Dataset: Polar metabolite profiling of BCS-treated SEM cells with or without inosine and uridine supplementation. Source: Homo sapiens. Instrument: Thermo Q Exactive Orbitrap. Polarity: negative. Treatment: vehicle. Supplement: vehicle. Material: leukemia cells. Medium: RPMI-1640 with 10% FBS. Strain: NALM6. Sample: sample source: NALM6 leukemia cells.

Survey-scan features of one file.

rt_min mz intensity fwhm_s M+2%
9.68 91.022 1.7e5 24 -
9.68 227.202 1.3e5 20 -
9.68 168.031 8.1e4 6 -
9.70 203.001 3.0e5 14 -
9.70 156.014 1.3e5 21 -
9.70 405.048 1.0e5 23 -
9.70 393.067 9.1e4 15 -
9.70 511.963 8.8e4 7 -
9.72 71.014 9.7e5 13 -
9.72 441.069 6.1e5 39 -
9.72 295.067 4.4e5 28 -
9.72 185.010 2.8e5 28 -
9.72 362.025 2.3e5 14 -
9.72 489.993 1.8e5 12 -
9.72 171.989 1.1e5 24 -
9.74 293.051 4.2e5 22 -
9.74 369.032 3.5e5 15 -
9.74 321.027 3.0e5 16 -
9.74 291.036 1.9e5 33 -
9.74 387.042 1.8e5 15 -
9.74 410.987 1.8e5 17 -
9.74 289.037 1.7e5 9 -
9.74 215.033 1.4e5 13 -
9.74 866.130 1.2e5 15 -
9.74 85.004 1.2e5 9 -
9.74 527.069 1.1e5 14 -
9.76 360.026 4.0e5 15 -
9.76 277.038 3.0e5 17 -
9.76 236.988 1.9e5 12 -
9.76 437.074 1.8e5 21 -
9.76 210.042 9.1e4 13 -
9.77 332.031 1.8e6 13 -
9.77 394.031 1.7e6 15 -
9.77 350.042 1.6e6 13 -
9.77 376.021 1.5e6 15 -
9.77 317.032 1.3e6 13 -
9.77 318.015 1.3e6 10 -
9.77 161.047 1.2e6 17 -
9.77 274.025 1.1e6 9 -
9.77 305.032 9.3e5 13 -
9.77 100.040 6.9e5 49 -
9.77 362.005 5.7e5 10 -
9.77 309.046 4.8e5 16 -
9.77 239.078 2.4e5 13 -
9.77 247.027 2.3e5 12 -
9.77 396.971 2.3e5 23 -
9.77 308.992 2.2e5 9 -
9.77 463.073 1.7e5 15 -
9.77 235.046 1.7e5 29 -
9.77 335.976 1.7e5 12 -
9.77 198.005 1.6e5 36 -
9.77 261.042 1.6e5 13 -
9.77 509.059 1.6e5 26 -
9.77 483.080 1.6e5 19 -
9.77 221.067 1.4e5 14 -
9.77 397.079 1.3e5 8 -
9.77 193.009 1.2e5 28 -
9.77 369.988 1.2e5 15 -
9.77 447.058 1.2e5 8 -
9.77 549.090 1.1e5 12 -
9.77 421.042 1.0e5 15 -
9.77 365.018 7.6e4 9 -
9.79 159.012 3.5e5 13 -
9.79 153.021 2.1e5 27 -
9.79 451.052 2.0e5 22 -
9.79 366.998 1.7e5 12 -
9.79 382.550 1.6e5 20 -
9.79 359.026 1.5e5 27 -
9.79 379.007 1.3e5 29 -
9.79 231.015 1.2e5 13 -
9.79 151.982 1.1e5 15 -
9.79 260.992 1.1e5 28 -
9.79 491.048 1.1e5 12 -
9.79 118.006 1.0e5 28 -
9.79 221.031 9.6e4 13 -
9.79 157.088 9.4e4 14 -
9.79 287.041 8.9e4 16 -
9.81 361.022 1.7e6 15 -
9.81 316.036 3.8e5 12 -
9.81 229.036 2.0e5 20 -
9.81 279.072 1.9e5 20 -
9.81 359.007 1.7e5 13 -
9.81 555.065 1.2e5 8 -
9.81 383.064 9.9e4 15 -
9.83 564.964 3.0e5 12 -
9.83 381.068 2.9e5 23 -
9.83 198.987 2.3e5 14 -
9.83 465.070 2.0e5 16 -
9.83 297.883 1.7e5 28 -
9.83 345.058 1.6e5 14 -
9.83 407.063 1.6e5 19 -
9.83 326.188 1.5e5 43 -
9.83 259.977 1.2e5 30 -
9.83 464.073 1.1e5 12 -
9.83 156.031 8.9e4 7 -
9.83 154.001 8.8e4 16 -
9.83 405.068 7.4e4 8 -
9.85 78.959 5.3e5 26 -
9.85 521.059 3.6e5 14 -
9.85 461.057 2.7e5 15 81
